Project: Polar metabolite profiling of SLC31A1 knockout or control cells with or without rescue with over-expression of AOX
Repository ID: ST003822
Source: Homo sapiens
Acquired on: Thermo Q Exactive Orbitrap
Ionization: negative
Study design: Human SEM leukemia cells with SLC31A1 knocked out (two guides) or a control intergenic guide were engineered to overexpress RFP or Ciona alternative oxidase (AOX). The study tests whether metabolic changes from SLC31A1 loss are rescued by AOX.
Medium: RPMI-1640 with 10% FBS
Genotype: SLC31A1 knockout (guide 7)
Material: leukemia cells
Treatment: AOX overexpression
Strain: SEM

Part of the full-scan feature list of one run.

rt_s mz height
19 94.981 2.6e6
26 94.981 2.8e6
50 94.981 2.8e6
74 94.981 3.0e6
90 885.557 3.5e6
90 788.552 1.6e6
93 283.265 6.0e6
93 847.008 4.6e6
94 422.997 1.1e8
94 379.007 1.0e8
94 226.018 3.6e7
94 333.014 1.2e7
94 306.986 9.1e6
94 255.233 8.7e6
94 350.976 5.7e6
94 242.013 5.5e6
94 332.006 1.9e6
94 454.969 1.6e6
94 364.988 1.6e6
94 349.009 1.6e6
94 347.035 1.5e6
94 153.997 2.6e7
94 152.989 2.3e6
97 374.246 2.2e6
97 293.176 1.7e6
116 547.963 1.9e6
121 94.981 3.4e6
126 346.051 2.6e6
128 646.989 2.8e6
135 155.986 4.4e6
135 136.060 1.9e6
138 135.057 6.3e7
138 237.052 3.1e6
138 151.051 1.8e6
141 136.060 4.2e6
142 165.067 4.4e6
142 147.020 2.8e6
145 461.041 1.6e6
148 121.041 1.9e6
150 170.002 4.8e6
154 94.981 3.2e6
155 364.062 1.5e6
156 178.992 6.5e7
156 148.994 5.3e7
156 120.999 1.5e7
156 164.989 3.7e6
159 180.988 3.0e6
160 446.972 1.3e7
160 122.007 3.3e6
160 150.990 2.5e6
162 150.002 5.4e6
162 179.996 5.0e6
162 147.020 3.0e6
162 138.020 2.4e6
162 161.990 1.9e6
163 222.982 1.4e7
163 100.040 1.9e6
172 256.047 2.5e6
172 94.981 3.4e6
175 410.961 5.0e6
175 126.968 1.8e6
177 170.010 2.2e6
183 381.970 1.6e6
183 107.991 1.5e6
184 124.994 2.8e6
186 458.910 1.3e7
190 126.968 9.6e6
191 426.938 1.6e8
191 193.008 1.6e7
191 338.958 8.0e6
191 186.957 5.5e6
191 365.976 4.2e6
193 292.965 9.9e6
193 129.019 4.2e6
194 184.961 5.8e7
194 110.991 6.8e6
194 94.981 3.7e6
194 142.963 1.8e6
194 194.011 1.5e6
197 129.019 1.6e7
197 124.994 5.1e6
199 111.009 2.2e6
199 394.987 1.8e6
200 120.999 1.0e7
200 101.024 2.3e6
202 110.991 1.2e7
202 99.009 1.8e6
203 153.993 7.0e6
203 257.995 4.3e6
203 258.977 1.9e6
206 154.963 2.6e7
206 126.968 1.0e7
206 257.963 3.1e6
206 291.957 1.5e6
208 110.991 1.8e7
208 185.965 4.5e6
208 156.959 2.8e6
208 289.954 2.5e6
208 106.996 2.5e6
208 153.988 1.7e6
209 395.036 1.8e6
209 258.019 1.5e6
209 228.951 8.3e6
211 257.995 8.2e6
211 257.867 2.9e6
212 122.991 4.1e7
212 382.948 2.9e6
212 307.003 1.8e6
212 618.959 1.5e6
213 153.067 3.0e6
215 153.993 9.9e6
215 822.915 5.4e6
215 395.000 2.8e6
215 138.990 2.4e6
215 259.970 2.3e6
215 87.996 1.6e6
216 155.967 2.0e6
218 149.998 2.5e6
221 122.991 4.7e7
221 106.996 4.5e6
221 152.983 1.9e6
221 197.006 1.7e6
222 258.026 1.5e6
222 138.968 1.8e6
224 257.938 1.7e6
224 175.982 1.7e6
227 110.991 2.7e7
227 394.987 5.2e6
227 229.016 2.2e6
228 306.957 1.6e6
228 153.989 2.0e6
228 168.046 1.8e6
230 396.970 2.0e7
230 111.994 2.5e6
230 87.996 2.2e6
231 277.991 2.1e6
231 189.979 2.1e6
231 201.002 1.8e6
232 258.010 7.2e6
232 257.945 3.2e6
233 257.868 4.2e6
233 164.018 3.9e6
234 257.872 6.0e6
234 215.988 2.4e6
235 262.988 2.2e6
235 257.971 1.2e7
235 107.991 7.1e6
235 106.996 5.2e6
235 395.173 3.1e6
235 175.486 2.5e6
235 156.959 1.8e6
237 395.036 3.3e6
237 177.979 3.8e6
237 395.000 3.7e6
238 258.010 8.3e6
238 214.987 3.9e6
238 138.990 3.7e6
238 394.756 3.4e6
238 205.974 2.4e6
238 395.188 1.9e6
240 258.019 3.2e6
240 258.099 2.6e6
240 122.991 5.8e7
240 257.995 1.6e7
240 307.004 3.6e6
240 87.996 3.1e6
240 138.991 2.4e6
240 173.007 1.9e6
240 168.046 1.8e6
241 261.974 3.1e6
243 394.924 6.2e6
243 110.991 3.1e7
243 257.867 3.8e6
243 257.938 2.3e6
244 200.014 2.3e6
246 171.015 5.9e6
246 258.096 3.9e6
246 185.965 1.9e6
246 261.990 1.6e6
247 262.988 2.5e6
247 394.882 2.4e6
247 230.982 9.7e6
247 112.987 2.0e6
248 398.965 4.2e6
249 257.970 1.3e7
249 106.996 6.3e6
249 154.996 2.7e6
249 175.025 1.7e6
250 307.015 1.6e6
250 228.979 8.1e6
250 197.977 2.9e6
252 398.958 4.3e6
252 259.970 3.2e6
252 307.001 2.6e6
252 138.002 1.6e6
253 153.993 1.2e7
253 394.931 4.9e6
253 154.996 3.1e6
253 129.019 2.2e6
253 201.002 1.9e6
253 88.106 1.5e6
255 256.974 5.5e6
255 422.997 2.1e6
255 258.033 1.6e6
256 394.897 3.7e6
256 395.051 1.7e6
256 110.991 3.3e7
256 257.874 6.4e6
256 258.097 4.0e6
256 307.002 3.4e6
256 234.970 2.4e6
256 176.984 2.3e6
256 135.057 2.0e6
257 258.010 8.1e6
257 257.945 3.3e6
258 261.974 2.8e6
258 258.999 2.4e6
258 175.982 1.8e6
258 200.984 1.7e6
258 235.978 1.7e6
259 203.995 8.6e6
259 197.481 3.3e6
259 262.984 3.0e6
259 212.018 2.4e6
259 305.979 1.6e6
259 138.968 1.6e6
260 394.883 1.6e6
261 351.979 2.4e7
261 170.995 8.8e6
262 306.957 2.3e6
262 200.018 2.4e7
262 124.994 1.1e7
262 216.979 7.4e6
262 217.987 6.6e6
262 277.995 3.8e6
262 394.763 3.2e6
262 205.974 3.0e6
262 258.026 2.3e6
262 154.994 1.8e6
265 153.993 1.1e7
265 123.994 5.0e6
265 234.985 2.1e6
265 194.011 2.1e6
265 140.990 1.7e6
265 88.106 1.6e6
266 94.996 5.1e6
268 394.760 4.0e6
269 196.979 2.2e7
269 257.995 1.8e7
269 257.873 6.9e6
269 307.003 3.6e6
269 112.987 2.2e6
269 154.003 2.2e6
271 398.958 4.9e6
271 140.982 1.7e7
271 258.095 6.0e6
271 232.986 4.2e6
271 257.955 2.6e6
271 228.008 2.2e6
271 241.974 2.0e6
272 214.987 4.2e6
272 395.176 3.9e6
272 138.990 2.8e6
272 353.975 2.5e6
272 181.992 2.0e6
274 303.975 5.2e7
274 151.981 8.4e6
274 154.996 3.9e6
274 87.996 3.8e6
275 395.036 4.2e6
275 213.992 2.3e7
275 199.010 1.8e7
275 232.974 1.6e7
275 154.985 1.1e7
275 135.986 7.9e6
275 258.092 7.0e6
275 257.866 3.9e6
275 198.002 3.5e6
275 201.021 3.2e6
275 189.992 3.0e6
275 140.990 2.1e6
275 235.978 1.8e6
276 261.995 4.4e6
277 229.987 3.1e8
277 259.978 2.5e8
277 227.005 1.8e7
277 394.987 8.7e6
277 172.023 8.4e6
277 199.983 8.0e6
277 94.996 5.0e6
277 111.994 2.6e6
277 258.999 2.2e6
277 188.984 1.9e6
277 138.968 1.7e6
277 176.984 1.6e6
278 152.989 2.1e8
278 242.982 1.9e7
278 175.010 6.3e6
278 134.007 4.3e6
280 350.976 1.5e8
280 261.980 2.6e7
280 174.984 1.7e7
280 395.000 4.7e6
280 124.987 4.0e6
280 87.996 3.8e6
280 258.026 2.7e6
280 138.943 1.6e6
281 229.962 1.5e6
281 257.971 1.5e7
281 304.978 8.3e6
281 243.985 2.3e6
283 260.988 2.7e7
283 274.980 8.9e6
283 215.995 6.5e6
283 106.996 6.4e6
283 261.974 4.6e6
283 175.486 2.1e6
283 108.003 1.8e6
283 141.985 1.5e6
284 258.010 9.2e6
284 153.993 1.1e7
284 308.991 7.7e6
284 234.985 2.5e6
285 394.897 4.2e6
286 245.982 7.8e6
286 184.023 2.6e6
286 178.987 1.7e6
287 394.913 1.2e7
287 257.960 1.1e7
287 394.883 2.2e6
287 231.990 2.9e7
287 171.988 6.7e6
287 204.979 6.2e6
287 258.089 6.0e6
287 277.975 5.8e6
287 94.996 3.9e6
287 174.002 3.4e6
287 111.994 2.8e6
287 257.938 2.8e6
287 201.002 2.6e6
289 106.996 6.2e6
289 162.002 5.4e6
289 138.002 2.1e6
289 156.001 2.1e6
290 395.008 1.0e7
290 307.015 2.3e6
290 306.956 2.1e6
290 257.982 2.8e9
290 138.986 3.9e8
290 197.987 1.3e8
290 273.977 5.7e7
290 231.983 2.8e7
290 205.987 1.2e7
290 153.993 9.9e6
290 244.974 9.1e6
290 226.009 5.6e6
292 259.984 3.0e8
292 352.971 1.5e7
292 168.984 6.6e6
292 87.996 3.9e6
293 309.985 7.2e6
293 261.213 3.2e6
293 258.985 3.8e8
293 275.980 5.6e7
293 260.993 3.3e7
293 123.999 9.2e6
293 153.992 9.1e6
293 307.002 3.9e6
293 123.986 3.1e6
293 278.983 3.1e6
293 243.989 1.7e6
294 307.023 2.8e6
294 276.988 3.2e7
294 151.981 8.0e6
294 307.000 2.5e6
294 88.107 2.1e6
296 153.997 3.7e8
296 790.943 3.7e8
296 308.981 5.1e7
296 87.885 1.7e7
296 198.990 1.1e7
296 301.012 6.7e6
296 87.884 5.1e6
296 232.994 4.1e6
296 352.981 3.7e6
296 353.975 2.1e6
296 168.046 2.1e6
297 394.966 2.4e9
297 169.992 1.1e8
297 98.743 4.7e6
297 243.985 2.9e6
297 135.057 1.7e6
299 398.957 5.8e6
299 155.000 2.5e7
299 394.939 1.7e7
299 394.945 1.6e7
299 212.984 6.3e6
299 185.969 6.2e6
299 394.931 6.1e6
299 395.171 4.7e6
